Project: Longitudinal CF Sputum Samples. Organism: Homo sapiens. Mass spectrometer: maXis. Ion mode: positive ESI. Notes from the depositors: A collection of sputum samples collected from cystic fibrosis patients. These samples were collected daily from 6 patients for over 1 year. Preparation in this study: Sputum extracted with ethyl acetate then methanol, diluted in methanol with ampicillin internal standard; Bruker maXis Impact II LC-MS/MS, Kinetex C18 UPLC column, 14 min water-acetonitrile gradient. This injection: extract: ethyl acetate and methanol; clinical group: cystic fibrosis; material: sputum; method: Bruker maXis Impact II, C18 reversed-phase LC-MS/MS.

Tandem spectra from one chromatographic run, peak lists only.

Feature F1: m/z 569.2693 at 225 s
110.0646:14 118.0824:7 120.0758:11 129.0977:6 136.0701:17 156.0731:13 166.0579:7 183.1156:7 192.0995:7 215.1348:14 227.1158:8 229.1481:8 235.1152:19 237.1224:100 238.1244:13 253.1253:6 265.1162:23 283.1406:15 326.1798:7 339.1646:21 356.2227:7 394.1814:6 412.1908:7 441.2029:7 511.2709:7 530.2452:9 540.7474:6 564.2589:10

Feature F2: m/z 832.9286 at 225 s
173.0953:11 185.1600:14 189.1220:9 205.0916:9 215.1362:19 307.1636:10 494.2880:13 500.2616:11 580.1829:10 640.3330:9 676.2743:11 683.3477:10 687.2972:10 700.3124:9 718.6990:9 759.7883:9 779.6237:11 779.8958:13 811.7438:9 821.3047:13 822.2878:9 828.9810:16 829.3890:10 829.4631:16 830.3783:19 830.5656:12 830.7822:14 832.9282:100

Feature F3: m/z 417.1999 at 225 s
93.0438:12 101.0637:12 110.0652:100 114.0816:16 120.0763:41 132.0740:18 143.1222:13 146.0601:15 155.0906:21 159.1100:36 167.0846:15 187.1024:12 218.0946:13 231.1101:12 239.1868:13 252.1484:38 263.1335:31 264.1468:17 272.1377:20 278.1202:17 280.1257:18 284.2047:13 287.1336:15 295.1422:29 381.1865:17 389.1552:57 406.1747:20 407.1628:37

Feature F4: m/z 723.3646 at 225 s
169.0959:17 185.1624:59 186.1611:18 201.1223:15 213.1560:100 215.1340:17 229.1506:69 230.1559:14 243.1299:32 247.1426:18 286.1725:38 316.1068:18 343.1649:16 413.2700:14 429.1933:20 474.2606:19 542.2453:15 558.2364:15 583.3190:16 703.3708:18 711.3652:15 717.0303:27 718.0318:28 719.7460:14 720.3919:54 721.3891:41 721.5760:14 723.3668:88

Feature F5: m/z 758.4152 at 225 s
187.1043:100 229.1145:16 260.1561:17 286.1713:16 302.1390:12 316.1922:13 372.1738:12 390.1833:13 469.3375:11 520.7079:11 581.8276:13 614.8537:11 628.2363:12 635.4042:14 665.3527:31 665.8710:12 667.5002:11 677.3301:12 680.8312:12 690.7640:12 710.1281:13 711.3538:12 754.3671:17 755.3287:25 755.9641:15 756.1277:22 756.3685:18 758.4134:20

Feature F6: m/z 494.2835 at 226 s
110.0665:19 120.0750:29 129.0959:36 141.0978:18 145.0954:82 159.0873:61 173.0889:100 186.1206:44 214.1150:23 215.0987:15 241.1524:13 244.0914:29 263.1366:14 272.1739:13 285.1919:13 286.1720:41 300.1696:20 314.1666:13 343.1836:14 355.1772:23 372.2025:34 399.2379:14 400.2243:17 408.2418:33 408.7382:19 442.2652:14 453.2659:14 471.2690:48

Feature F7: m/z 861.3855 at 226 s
228.1096:1 830.1404:1 850.7191:1 854.1592:1 856.1132:1 856.3440:1 856.8898:1 857.3948:1 857.4503:1 858.1377:1 858.2625:1 858.4214:1 859.3821:1 859.4611:1 861.3849:100

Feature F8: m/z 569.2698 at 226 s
86.0891:6 101.0641:6 110.0653:12 118.0847:7 120.0768:18 136.0705:10 192.1029:5 193.0950:8 207.1214:9 215.1399:5 228.1348:6 235.1161:12 237.1202:100 238.1252:11 246.1428:6 247.1038:6 265.1158:32 303.1487:6 326.1795:6 382.1852:6 412.1946:6 480.7121:6 481.2130:6 497.2123:6 516.2369:7 533.7518:8 563.5908:12 563.9282:10

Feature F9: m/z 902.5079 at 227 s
120.0790:4 143.1103:3 280.1443:3 357.2130:3 446.7049:3 450.2737:3 462.2426:3 591.7597:4 646.3610:3 686.5679:3 724.8193:4 752.6340:3 846.6022:3 850.8640:3 853.4132:3 860.9675:4 861.1411:5 861.3795:8 861.6346:5 861.8847:7 871.6526:4 872.3674:4 872.4020:3 872.6493:8 872.9288:4 894.6484:3 900.3589:3 902.5107:100

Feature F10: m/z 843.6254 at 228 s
136.0714:1 229.1556:1 371.1962:1 388.0662:1 415.2373:1 492.2290:1 501.1734:1 559.3176:1 643.2684:1 793.1138:1 795.3596:1 817.1172:1 832.1461:1 832.8611:1 837.1304:1 839.1149:1 839.3646:1 839.6430:1 840.1545:1 840.3922:1 840.9539:1 841.9852:1 843.6251:100

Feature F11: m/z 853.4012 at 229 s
229.1180:2 265.1135:2 317.1797:1 412.1861:2 461.2291:2 598.3087:1 647.8120:7 648.3212:4 648.8170:1 721.3244:1 721.8530:2 731.3334:1 794.8586:1 808.0070:2 842.6438:1 843.1019:2 843.3742:7 843.6292:5 843.8735:6 844.1064:1 844.1593:2 844.3696:3 844.8895:1 849.3748:1 849.8939:1 850.1030:1 851.8829:1 853.3978:100

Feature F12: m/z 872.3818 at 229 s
482.1642:4 487.2385:4 559.8430:4 649.1051:4 665.8604:4 757.6927:4 768.8609:4 788.3689:4 843.3889:6 843.6376:7 843.8799:6 844.1187:5 849.8879:4 854.4299:5 862.4294:5 864.7669:3 867.3569:5 869.1237:4 869.3978:10 869.4726:4 869.6497:4 869.8898:8 870.1348:4 870.3679:12 870.4037:12 870.5602:4 870.6328:7 872.3846:100

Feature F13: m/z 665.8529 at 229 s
118.0812:12 145.0929:40 159.0880:29 173.0883:83 229.1159:37 241.1502:10 245.0751:38 247.1273:14 272.1753:15 286.1743:98 287.1751:11 300.1694:12 362.1534:31 444.2578:15 456.7492:11 472.2557:25 521.2665:10 542.7847:24 543.2872:15 575.2697:10 579.8099:47 580.3097:24 607.3121:59 607.8145:36 608.3094:13 656.8474:12 657.3498:13 665.8511:100

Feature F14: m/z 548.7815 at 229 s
86.0898:4 101.0662:4 125.0664:6 136.0715:34 159.0880:3 189.1194:5 212.1050:3 229.1493:3 235.1419:50 236.1445:9 256.1417:17 257.1434:4 263.1375:17 264.1381:4 284.1349:11 335.1783:4 342.1736:4 344.1854:4 369.1853:4 390.7192:3 408.7106:4 417.7147:100 418.2174:34 418.7166:15 419.2187:5 455.2577:4 499.2439:9 499.7476:5

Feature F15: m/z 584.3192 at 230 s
118.0827:12 120.0608:20 171.0720:23 173.1237:25 183.0748:8 187.1055:24 189.0840:46 189.1221:7 200.1013:11 207.0946:100 237.1198:20 244.1236:8 274.1400:8 299.1696:8 357.1736:8 413.2123:12 431.7314:8 453.2429:8 464.2289:10 481.2729:10 524.7818:23 526.2936:10 566.3087:29 566.8062:25 567.3051:16 573.3002:7 575.3029:11 581.3350:9

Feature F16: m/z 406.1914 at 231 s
110.0655:28 120.0770:44 129.0988:12 132.0960:8 136.0707:54 166.0607:16 192.0992:18 193.0930:10 197.1253:9 202.0812:13 207.1195:23 235.1158:55 236.1167:8 237.1223:100 238.1245:15 252.1286:8 257.1396:11 265.1106:7 266.1166:10 283.1445:17 303.1415:82 304.1430:15 325.1844:11 364.1842:14 382.1799:13 382.2111:8 399.2380:8 400.1945:25

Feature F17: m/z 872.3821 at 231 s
203.1250:19 215.1351:13 229.1516:12 279.1313:52 280.1318:18 385.2172:13 514.2374:11 519.2487:13 527.6929:11 591.6545:12 677.3346:18 843.6356:12 844.1221:18 852.1165:13 864.4013:13 865.0156:11 868.1393:37 868.6415:17 868.8972:14 869.1460:19 869.3854:71 869.6250:25 869.6637:25 869.8873:97 870.1217:46 870.3760:70 870.6256:27 872.3839:100

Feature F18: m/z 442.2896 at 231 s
86.0919:77 110.0649:47 118.0823:47 120.0781:43 121.0766:57 136.0728:70 146.1176:46 177.1093:45 185.1601:85 198.1140:44 201.1226:57 213.1576:45 215.1370:47 219.1299:100 225.1794:84 231.1586:90 235.1020:46 263.1410:63 270.1901:43 345.0681:46 374.6600:47 382.1577:44 382.4662:45 383.1959:49 383.6549:45 419.1536:44 423.2681:54 440.3044:74

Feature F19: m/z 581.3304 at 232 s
86.0931:9 110.0640:6 120.0750:7 129.0982:21 201.1202:9 207.0946:9 226.1156:19 233.1487:18 234.1536:6 237.1198:12 243.1438:8 398.2768:7 412.2912:6 491.7368:6 503.9438:6 504.2870:8 511.3632:7 515.2139:8 517.3280:9 528.6335:9 529.2649:7 547.7935:10 548.2791:7 556.7847:15 557.3039:6 575.3331:7 575.6562:8 581.3271:100

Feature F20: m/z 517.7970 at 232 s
84.0736:16 102.0490:36 120.0758:100 121.0799:19 129.0962:13 173.1275:55 174.1294:16 182.0795:18 185.1260:15 185.1655:16 201.0832:100 201.1209:50 204.1019:12 205.0932:18 219.0913:28 229.1669:13 233.1599:12 237.1266:21 277.1152:20 279.1715:19 283.1242:12 300.1909:17 333.1966:16 334.1445:14 370.2414:13 388.1427:12 469.3206:13 499.3222:23

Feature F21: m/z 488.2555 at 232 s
86.0927:58 102.0510:61 110.0683:29 112.0798:19 118.0834:18 120.0755:29 129.0972:20 155.0770:44 156.0726:32 199.1785:44 203.1357:100 205.1153:20 215.1377:51 234.1271:28 242.1505:17 243.1311:44 256.1305:18 262.1206:19 284.1255:72 355.2713:21 369.2149:28 383.2798:35 397.2090:23 439.8921:20 446.2610:21 468.3668:61 469.3687:21 486.2578:46

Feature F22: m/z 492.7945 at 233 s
86.0912:14 102.0489:34 115.0458:17 120.0773:13 157.1307:10 187.0693:14 197.0984:14 201.0845:25 203.1363:30 214.1255:12 216.0951:15 231.1679:16 244.0904:100 245.0959:11 269.1232:13 284.1231:29 287.1316:14 310.1897:9 312.1535:14 315.1284:44 327.2121:18 383.1929:11 383.2718:10 412.3004:14 420.2568:11 440.2960:10 468.3642:23 486.2521:12

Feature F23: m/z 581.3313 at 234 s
86.0953:15 120.0777:49 129.0975:19 136.0705:39 138.0609:16 173.1263:15 195.0904:21 215.1389:22 229.1562:19 233.1464:22 237.1219:100 256.1403:15 265.1172:38 325.1825:20 382.1917:20 425.2413:15 425.2628:16 447.2067:18 459.2441:17 471.2546:15 491.7348:17 517.3340:15 540.7705:19 556.7819:22 575.6514:15 575.7332:16 579.7462:45 581.3258:76

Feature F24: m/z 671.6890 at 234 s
120.0751:7 185.1612:4 187.1057:4 201.1206:4 212.1402:4 226.1132:3 263.1371:100 264.1377:20 265.1452:4 318.1299:10 323.1688:16 340.1800:3 415.2175:4 431.2078:3 457.2607:15 458.2745:5 485.2817:4 516.2961:3 573.7888:3 574.2917:4 585.2995:7 587.3188:3 590.3873:3 603.3039:3 668.8718:3 669.2759:4 669.4115:4 669.5051:4

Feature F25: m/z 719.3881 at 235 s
120.0777:2 169.0929:12 189.1161:3 215.1371:4 263.1381:7 286.1742:100 287.1783:8 288.1827:2 343.1572:6 387.2221:7 428.2588:5 456.2501:5 494.2739:4 526.2799:2 534.2839:3 567.8031:3 568.3063:3 576.8030:8 577.3054:6 577.8024:3 607.3613:8 616.3240:4 625.8312:3 660.8528:3 661.3621:3 710.3884:5 710.9019:3 719.3794:19

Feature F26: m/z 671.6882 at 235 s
120.0764:4 171.0683:3 212.1388:4 227.0982:3 229.1539:3 263.1366:100 264.1393:19 295.1783:4 313.1534:3 318.1252:6 323.1656:7 340.1862:3 431.2117:11 457.2630:16 458.2690:3 459.2586:3 541.2853:3 544.2976:10 552.3286:6 568.2877:4 573.7969:6 584.6410:4 585.3005:8 586.3019:4 587.3126:4 669.2990:3 669.4083:3 670.0114:3

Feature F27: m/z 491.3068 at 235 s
86.0901:35 102.0490:83 115.0827:23 118.0786:39 120.0770:90 147.1112:23 159.0740:26 173.1272:40 201.1216:29 203.1348:90 243.1267:23 244.0900:100 258.1179:29 284.1194:62 315.1284:32 316.1482:24 325.1789:41 371.2480:27 373.1846:24 383.2011:36 398.1820:23 400.2182:29 420.2647:24 430.2626:25 446.2581:53 468.3643:46 472.2641:24 486.2458:26

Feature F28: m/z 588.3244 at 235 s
86.0881:18 110.0665:24 120.0758:92 171.1083:13 187.1394:22 199.1750:31 215.1361:19 219.1456:15 231.0975:28 233.1619:100 234.1661:16 237.1176:27 238.1230:14 255.1491:17 261.1592:65 265.1189:18 326.1807:16 344.1792:17 345.1788:17 412.1885:13 425.2525:21 457.2637:24 460.2506:49 494.2650:20 515.7854:17 573.3312:59 574.3478:13 588.3248:42

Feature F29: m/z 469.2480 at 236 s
86.0915:22 110.0673:46 118.0813:37 120.0763:29 129.0977:48 130.0598:15 200.1363:18 209.0996:22 212.1002:21 215.1306:12 217.0973:18 234.1210:100 235.1238:22 262.1168:25 356.1600:12 360.0761:12 373.1856:13 389.2483:13 403.2169:14 406.7444:13 420.7399:27 420.8886:34 429.2533:36 446.2620:15 451.2676:14 454.2361:15 455.2512:68 455.7457:28

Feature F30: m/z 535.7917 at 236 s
110.0666:31 120.0747:28 129.0953:27 136.0701:58 147.1094:15 156.0752:24 206.0948:27 215.1353:25 228.1354:26 235.1068:18 237.1236:46 248.1605:23 251.1173:100 253.1322:18 265.1167:16 279.1151:38 283.1365:15 319.1341:21 386.2085:18 410.2370:15 417.1768:16 446.2664:35 447.2233:17 447.2626:18 513.2632:18 531.0340:21 531.2863:32 531.5403:18

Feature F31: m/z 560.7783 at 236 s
86.0904:22 120.0771:19 129.0983:18 132.0964:40 136.0711:28 159.0868:17 201.1213:18 213.0836:16 223.1040:99 231.1681:20 237.1209:22 251.1010:48 265.1143:18 269.1202:18 270.1083:24 287.1336:23 299.1704:15 301.1130:13 316.1461:17 370.1697:21 380.1468:100 381.1460:21 381.1725:14 398.1681:84 398.2779:13 469.2393:15 493.2192:24 497.2313:44

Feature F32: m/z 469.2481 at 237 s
84.0733:19 86.0916:46 110.0653:54 118.0815:48 120.0751:40 129.0973:43 130.0602:19 175.0832:17 192.0679:16 207.0860:32 209.1001:30 212.1006:20 217.0909:24 225.0931:23 234.1224:100 235.1219:18 262.1170:19 360.0838:17 368.7064:15 399.2313:15 403.2191:34 420.7348:25 420.8867:23 429.2481:44 446.2586:18 455.2510:56 455.7502:32 456.2500:16

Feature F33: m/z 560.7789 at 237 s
86.0909:16 120.0777:17 129.0963:12 132.0948:13 136.0716:24 159.0872:13 187.1423:41 201.1212:13 213.0858:11 215.1399:10 223.1037:63 224.1082:12 231.1650:16 237.1224:19 251.1003:57 270.1089:10 280.1385:20 287.1343:13 288.1307:11 370.1709:10 380.1440:100 381.1474:24 398.1620:36 399.1698:15 469.2375:11 493.2252:21 494.2642:12 497.2380:27

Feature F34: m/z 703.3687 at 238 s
110.0656:26 120.0752:35 129.1000:22 231.1656:18 237.1214:94 238.1251:17 255.1498:18 265.1198:61 326.1784:18 342.2032:26 412.1848:16 426.1955:16 470.2657:15 476.2006:16 476.7104:15 583.3362:18 589.3198:16 610.3398:32 644.8203:28 646.9398:17 670.2714:16 671.3326:16 698.8616:16 699.1016:15 701.3715:15 701.5615:77 701.7665:39 703.3596:100

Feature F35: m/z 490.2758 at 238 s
86.0906:9 118.0812:23 120.0776:11 129.0979:16 159.1058:15 173.1258:100 175.1313:9 187.1039:22 201.1223:26 205.1161:63 206.1179:10 215.1347:12 226.1121:15 233.1605:11 237.1227:11 243.1347:16 244.1258:36 246.1832:9 261.1599:12 332.1954:12 374.2228:10 388.2176:11 391.1970:14 431.7387:9 444.2463:16 460.2856:13 462.2377:11 476.2790:10

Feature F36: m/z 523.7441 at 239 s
86.0938:9 104.0460:32 120.0750:11 131.0788:15 132.0975:66 157.1291:14 159.0730:24 184.1063:9 185.0514:16 203.0632:28 203.1360:53 212.1011:94 213.1054:9 229.1262:17 231.0592:56 238.1209:9 254.1483:12 255.1447:13 272.1579:9 283.1380:100 284.1386:13 290.1679:18 362.0988:16 368.2320:18 396.2252:24 448.2173:10 465.2431:18 483.2554:16

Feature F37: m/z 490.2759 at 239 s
84.0765:10 118.0802:26 120.0769:9 129.0973:22 159.0865:8 159.1097:15 173.1254:100 187.1037:14 201.1198:28 205.1151:94 206.1199:13 215.1397:6 226.1172:16 244.1240:27 258.1442:9 261.1587:17 304.1674:8 316.1525:10 330.1838:6 332.1924:7 338.7045:7 351.7127:7 373.1823:8 389.2334:6 391.2053:9 444.2416:12 460.2934:8 476.2830:11

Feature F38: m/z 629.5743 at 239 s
104.0478:32 159.0862:19 185.0531:13 186.0824:11 203.0621:45 212.0995:35 215.1364:53 219.0741:14 229.1317:10 231.0585:100 283.1385:50 351.1986:15 362.1014:28 368.2255:10 396.2226:26 534.2936:11 536.2863:13 537.2826:10 539.0512:27 539.3005:20 539.5426:12 572.0638:10 586.6656:11

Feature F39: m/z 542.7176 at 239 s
86.0910:11 129.0978:12 132.0772:12 159.0858:16 166.0823:20 171.1093:10 173.1277:10 223.1509:9 229.1501:16 237.1329:37 282.1448:10 331.1953:15 343.1897:12 350.2188:17 362.1793:18 371.1455:24 382.2242:10 394.1412:9 427.6897:21 428.1948:14 428.6588:27 451.2705:9 485.1978:17 486.1800:29 486.6736:13 516.3104:23 533.7187:10 542.7191:100

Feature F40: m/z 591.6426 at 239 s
120.0751:33 129.0982:17 132.0977:85 155.1164:19 173.0899:24 175.0689:33 187.1408:27 201.1234:18 203.0655:49 219.1506:26 227.1750:22 231.0939:38 233.1488:100 247.1386:19 260.0830:25 286.1737:17 306.1406:19 344.1761:51 345.1771:24 357.1710:19 377.1760:37 457.2552:18 474.2679:17 480.2324:18 547.9522:20 585.6326:44 585.9748:25 586.3055:19

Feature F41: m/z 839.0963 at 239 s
104.0475:13 215.1354:12 229.1485:15 231.0597:13 362.0969:13 396.2313:11 459.1495:15 616.9172:10 644.0049:11 718.3947:14 718.7314:55 719.0598:20 719.3889:12 739.4153:10 744.4132:12 762.0723:10 762.3999:11 763.0897:11 785.3975:11 798.0869:11 818.8813:13 833.7510:16 836.0453:16 836.4045:11 836.4533:31 837.2943:17 837.4257:19 839.0976:100

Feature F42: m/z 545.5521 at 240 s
129.0973:32 132.0791:14 159.0888:100 166.0583:19 170.0578:13 186.1219:31 215.1030:14 220.1036:19 229.1496:19 237.1336:84 285.1875:18 300.1706:12 331.1966:16 343.1954:14 350.2172:17 355.1761:16 372.2017:16 451.2651:55 452.2695:13 471.2777:16 485.1989:16 486.1741:17 486.6779:17 516.3119:71 517.3154:23 542.7218:40 543.2205:34 543.7193:12

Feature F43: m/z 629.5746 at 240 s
104.0478:44 110.0668:19 131.0758:30 159.0773:18 173.0865:23 173.1277:18 185.0525:49 192.0712:17 203.0616:46 209.1008:24 212.0987:92 215.1363:37 217.0806:17 219.0777:25 229.1140:42 231.0600:84 268.0882:17 283.1386:100 300.1675:22 344.0967:21 362.0924:25 496.2700:17 537.2879:23 539.0511:23 539.3000:52 571.8008:21 572.0689:43 629.5736:34

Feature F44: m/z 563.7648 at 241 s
86.0962:16 110.0654:7 120.0750:20 129.0973:8 136.0710:12 173.1237:7 183.1091:6 201.1190:14 212.0960:8 235.1214:8 237.1213:100 238.1252:9 241.1612:6 265.1183:21 285.1291:10 320.1092:6 357.1492:6 400.1889:6 412.2050:6 436.7485:7 511.2346:7 511.2625:6 513.2448:11 514.2463:11 538.2184:7 539.5521:7 561.7817:7 563.7648:6

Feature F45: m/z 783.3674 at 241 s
86.0888:8 145.0990:7 173.0858:8 183.1493:44 205.0993:16 211.1448:30 212.1407:11 227.1136:12 229.1563:16 237.1330:11 242.1529:7 258.1000:12 266.1205:8 282.1897:8 369.1392:100 370.1443:27 371.1353:13 415.2343:51 416.2361:16 422.1668:7 439.2814:9 459.7363:11 466.1888:40 467.1983:13 551.2814:15 558.7756:7 579.2764:21 781.4263:10

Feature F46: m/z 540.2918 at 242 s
118.0835:14 120.0767:15 143.1161:16 166.0855:14 170.0578:12 173.1250:100 189.1214:18 197.1214:12 200.1034:11 201.1238:29 204.1028:11 212.1000:22 215.1361:18 229.1468:13 235.1203:12 237.1195:12 263.1376:73 264.1378:19 297.1509:34 297.1898:11 325.1523:23 325.1904:39 358.1925:15 373.1758:14 374.1992:15 453.2404:14 480.2845:11 540.2869:11

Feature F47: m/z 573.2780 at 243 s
86.0905:16 120.0775:23 131.0764:18 132.0969:41 159.0733:53 187.1014:19 203.1372:63 212.0986:23 215.0998:27 245.1295:18 254.1507:23 283.1384:60 290.1657:37 330.1283:100 351.2051:16 372.1487:18 385.1696:23 396.2173:30 403.2541:25 433.1699:16 463.2061:33 463.7048:16 465.2423:21 483.2548:15 497.2231:15 498.7202:28 537.2853:15 573.2722:14

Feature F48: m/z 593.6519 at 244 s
110.0669:10 120.0750:8 129.0971:48 136.0746:8 156.0733:47 185.1634:12 187.1459:8 193.1010:8 212.1364:13 221.0945:9 230.1441:27 263.1395:7 270.1741:7 300.1479:8 303.1401:21 428.1929:10 486.6724:7 531.2715:7 535.7116:9 536.2076:11 560.3046:11 562.3175:9 562.6256:7 562.8097:8 567.3571:9 583.2343:8 589.8245:10 593.6494:100

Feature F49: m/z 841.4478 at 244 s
214.1165:9 229.1479:17 245.0707:13 247.1207:11 350.2122:13 458.7813:11 544.2454:10 682.3597:40 682.8587:9 702.7043:10 706.4039:9 720.7943:10 738.9012:18 739.4003:14 780.2180:10 787.2327:9 802.4232:15 802.9136:11 809.7488:10 829.4206:11 832.4622:9 834.7609:12 835.4359:11 836.1035:12 837.4082:11 837.9395:10 838.3590:12 841.4464:100

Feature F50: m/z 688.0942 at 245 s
86.0916:11 120.0748:7 159.0881:7 172.0665:5 189.0819:12 215.1406:9 217.0751:12 227.0998:7 229.1515:5 251.1464:8 264.1410:5 417.7240:5 428.2434:5 557.2280:5 569.3072:5 614.3080:6 617.5589:5 634.3272:11 644.3334:5 648.2449:6 673.8001:5 683.5897:9 683.8376:15 685.0041:7 685.3290:6 686.3283:8 686.3812:7 688.0917:100

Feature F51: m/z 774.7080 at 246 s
115.0820:2 129.0965:3 159.0857:5 297.1259:2 329.1541:3 372.2047:2 439.7216:4 475.2512:2 493.1809:2 497.2361:2 568.2919:4 568.7831:3 649.8130:3 650.3135:3 678.3250:3 696.3564:2 714.3431:4 719.3345:3 719.6727:4 720.0060:3 727.3097:2 727.3360:2 766.3872:4 771.3495:2 771.3975:2 771.4469:2 772.3988:2 774.7070:100
